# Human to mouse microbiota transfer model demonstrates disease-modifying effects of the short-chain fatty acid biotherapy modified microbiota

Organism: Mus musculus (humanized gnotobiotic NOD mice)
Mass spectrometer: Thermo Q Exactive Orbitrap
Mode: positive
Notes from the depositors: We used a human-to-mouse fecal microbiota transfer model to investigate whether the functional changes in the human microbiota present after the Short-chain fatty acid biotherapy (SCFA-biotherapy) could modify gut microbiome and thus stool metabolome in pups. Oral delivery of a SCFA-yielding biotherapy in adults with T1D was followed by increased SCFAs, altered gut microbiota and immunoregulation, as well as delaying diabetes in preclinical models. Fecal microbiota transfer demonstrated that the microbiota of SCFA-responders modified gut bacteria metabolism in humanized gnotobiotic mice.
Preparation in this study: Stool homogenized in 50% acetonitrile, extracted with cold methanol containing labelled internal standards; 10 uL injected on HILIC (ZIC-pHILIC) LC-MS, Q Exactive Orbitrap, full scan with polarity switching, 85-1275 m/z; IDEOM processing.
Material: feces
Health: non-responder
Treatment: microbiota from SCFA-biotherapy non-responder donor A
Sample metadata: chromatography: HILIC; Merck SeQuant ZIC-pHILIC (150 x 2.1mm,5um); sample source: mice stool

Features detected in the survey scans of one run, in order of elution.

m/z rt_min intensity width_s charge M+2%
228.614 17.85 1.4e6 16 - -
756.276 17.85 1.1e6 18 2 -
379.183 17.88 1.2e6 20 - -
307.162 17.88 1.1e6 14 - -
416.203 17.92 1.1e6 12 - -
249.145 17.92 1.1e6 13 - -
138.103 17.93 9.9e5 28 - -
228.180 17.95 1.4e6 198 - -
381.108 17.95 1.2e6 16 - -
288.144 17.96 9.9e5 44 - -
237.160 17.96 9.8e5 37 - -
148.112 17.98 3.2e6 10 - -
348.192 17.98 2.6e6 28 - -
148.157 17.98 2.6e6 6 - -
351.176 17.99 4.0e6 27 1 -
147.113 17.99 1.4e6 25 - -
475.326 17.99 1.1e6 72 - -
290.146 18.03 3.2e6 16 - -
295.202 18.03 1.9e6 29 - -
295.185 18.04 1.5e6 27 - -
381.187 18.04 1.2e6 21 - -
482.218 18.04 1.2e6 24 - -
149.131 18.06 2.1e6 24 - -
232.166 18.07 1.1e6 62 - -
164.092 18.09 1.0e6 24 - -
144.982 18.09 1.0e6 127 - -
148.146 18.10 4.7e6 20 - -
254.150 18.10 4.0e6 25 - -
295.150 18.10 1.3e6 34 - -
190.108 18.12 1.9e6 58 - -
276.196 18.12 1.7e6 141 - -
267.171 18.12 9.8e5 30 - -
481.214 18.13 4.9e6 27 - -
200.129 18.13 1.4e6 39 - -
310.076 18.13 1.3e6 54 - -
104.071 18.15 1.2e6 94 - -
148.143 18.17 3.5e6 21 - -
263.161 18.17 2.3e6 23 - -
335.159 18.17 2.3e6 38 - -
349.176 18.17 1.8e6 28 - -
343.186 18.17 1.2e6 39 - -
148.088 18.18 1.3e6 18 - -
324.679 18.18 1.2e6 33 - -
209.129 18.18 1.0e6 6 - -
148.112 18.20 3.7e6 7 - -
172.097 18.21 1.0e6 52 - -
97.991 18.23 3.4e6 79 - -
323.197 18.24 3.0e6 26 - -
221.129 18.24 9.7e5 27 - -
148.113 18.28 2.0e6 7 - -
116.082 18.29 4.2e6 51 - -
323.160 18.29 2.2e6 39 - -
383.123 18.29 1.7e6 16 - -
234.113 18.29 1.2e6 40 - -
304.118 18.32 1.2e6 48 - -
290.172 18.34 3.0e6 31 - -
229.155 18.34 1.2e6 30 - -
152.107 18.37 1.3e6 30 - -
280.176 18.37 9.9e5 26 - -
308.150 18.40 1.3e6 47 - -
306.155 18.40 1.1e6 126 - -
245.657 18.48 1.0e6 16 - -
306.134 18.50 1.9e6 48 - -
245.156 18.54 3.9e6 14 - -
334.177 18.56 2.1e6 30 - -
330.182 18.57 2.8e6 39 1 -
238.155 18.57 2.3e6 69 - -
372.192 18.59 1.1e6 44 1 -
393.202 18.64 1.5e6 41 - -
369.130 18.67 1.8e6 25 1 -
171.113 18.67 1.7e6 197 - -
211.145 18.68 1.7e6 87 1 -
199.120 18.70 1.2e6 26 - -
159.150 18.79 4.4e6 34 - -
106.086 18.81 2.0e6 30 - -
160.145 18.81 1.3e6 26 - -
292.202 18.83 1.2e6 27 - -
464.239 18.90 9.8e5 28 - -
293.171 18.92 4.2e6 45 - -
376.217 18.92 1.6e6 54 1 -
241.155 18.93 5.0e6 46 1 -
266.187 18.93 3.6e6 48 - -
356.227 18.93 1.3e6 34 - -
279.171 18.95 1.5e6 28 - -
279.134 18.97 1.1e6 59 - -
309.145 18.98 2.5e6 33 1 -
143.118 18.98 2.0e6 27 - -
281.186 19.00 3.5e6 29 - -
118.086 19.00 1.4e6 122 - -
126.092 19.00 9.9e5 29 - -
116.071 19.01 2.2e6 45 - -
251.176 19.12 1.3e6 62 - -
137.108 19.15 1.6e6 37 - -
377.173 19.17 1.4e6 34 - -
217.192 19.17 1.1e6 30 - -
290.139 19.18 1.0e6 55 - -
345.202 19.26 2.7e6 29 1 -
193.134 19.26 2.0e6 54 - -
311.197 19.26 1.9e6 56 - -
270.182 19.26 1.5e6 34 - -
231.182 19.26 1.2e6 23 - -
296.134 19.31 1.4e6 50 - -
434.229 19.31 1.2e6 27 1 -
191.155 19.31 1.0e6 70 - -
206.152 19.32 1.7e6 25 2 -
388.208 19.40 2.0e6 30 - -
328.166 19.42 1.1e6 30 - -
205.155 19.42 1.0e6 26 - -
234.134 19.45 2.3e6 55 - -
347.180 19.45 1.7e6 37 - -
452.200 19.45 1.1e6 23 - -
351.156 19.45 1.1e6 39 1 -
253.175 19.45 1.0e6 20 - -
250.165 19.50 3.2e6 29 - -
234.078 19.50 3.1e6 128 - -
161.129 19.50 2.8e6 43 - -
454.348 19.51 4.6e6 272 - -
354.155 19.51 1.9e6 45 - -
233.161 19.51 1.0e6 15 - -
236.150 19.53 1.2e6 24 - -
167.118 19.56 2.3e6 61 - -
359.196 19.56 1.1e6 29 - -
296.197 19.59 1.3e6 47 - -
398.203 19.61 2.5e6 53 - -
339.155 19.62 1.4e6 65 - -
233.150 19.67 1.2e6 15 - -
345.181 19.70 1.6e6 27 - -
409.197 19.72 3.4e6 37 1 -
265.155 19.72 1.6e6 45 - -
196.117 19.72 9.9e5 26 - -
148.097 19.75 2.6e6 113 - -
234.109 19.80 2.6e6 21 - -
273.156 19.80 1.5e6 22 - -
309.181 19.80 1.4e6 44 - -
268.175 19.80 1.3e6 27 - -
332.198 19.81 1.1e6 47 - -
213.135 19.83 1.8e6 22 - -
157.597 19.83 1.1e6 29 - -
274.141 19.85 1.8e6 28 - -
260.197 19.86 1.7e6 18 - -
280.140 19.86 1.6e6 34 - -
128.954 19.86 1.3e6 120 - -
238.164 19.88 3.3e6 37 1 -
428.215 19.89 2.7e6 24 - -
338.208 19.89 1.5e6 44 - -
339.191 19.89 1.0e6 26 - -
271.166 19.91 3.1e6 29 - -
326.208 19.94 1.1e6 37 - -
308.197 19.96 2.0e6 32 - -
228.170 19.96 1.5e6 15 - -
260.149 19.97 2.9e6 46 - -
136.097 19.97 1.3e6 34 - -
394.228 19.97 1.3e6 32 - -
329.171 19.99 2.0e6 68 - -
147.113 19.99 2.0e6 24 - -
351.251 19.99 1.4e6 7 - -
207.113 20.00 3.5e6 29 - -
145.120 20.00 2.8e6 15 - -
288.171 20.00 1.7e6 36 - -
302.187 20.00 1.4e6 24 - -
290.151 20.00 1.3e6 23 - -
387.249 20.00 1.1e6 121 1 -
206.139 20.10 1.6e6 35 - -
357.179 20.12 2.4e6 18 - -
274.213 20.12 1.4e6 18 - -
348.192 20.13 4.7e6 24 - -
393.225 20.13 4.3e6 39 - -
267.135 20.13 1.3e6 31 - -
139.123 20.13 1.1e6 34 - -
257.161 20.13 1.0e6 22 - -
137.610 20.15 4.2e6 15 - -
370.234 20.15 3.7e6 22 1 -
256.166 20.15 2.3e6 28 - -
179.093 20.15 1.4e6 15 - -
246.135 20.19 1.3e6 31 - -
449.240 20.19 1.1e6 22 - -
303.168 20.21 2.1e6 14 - -
537.245 20.21 1.4e6 18 1 -
374.204 20.21 1.4e6 18 - -
349.195 20.21 1.0e6 28 - -
334.213 20.21 9.9e5 31 - -
215.656 20.23 1.7e6 14 2 -
465.271 20.24 2.2e6 13 1 -
227.150 20.24 1.3e6 25 - -
306.182 20.26 1.5e6 35 - -
297.181 20.26 1.0e6 33 - -
309.166 20.27 5.1e6 34 - -
341.263 20.27 4.2e6 209 - -
380.182 20.27 4.2e6 26 - -
393.169 20.27 3.9e6 26 - -
392.219 20.30 3.7e6 18 - -
264.171 20.30 2.4e6 32 - -
367.186 20.30 1.6e6 21 - -
263.161 20.30 1.5e6 20 - -
254.648 20.30 1.4e6 19 - -
331.186 20.30 1.3e6 16 - -
336.192 20.32 2.5e6 25 - -
337.176 20.32 1.8e6 35 - -
299.143 20.32 1.8e6 19 1 -
155.118 20.32 1.5e6 19 - -
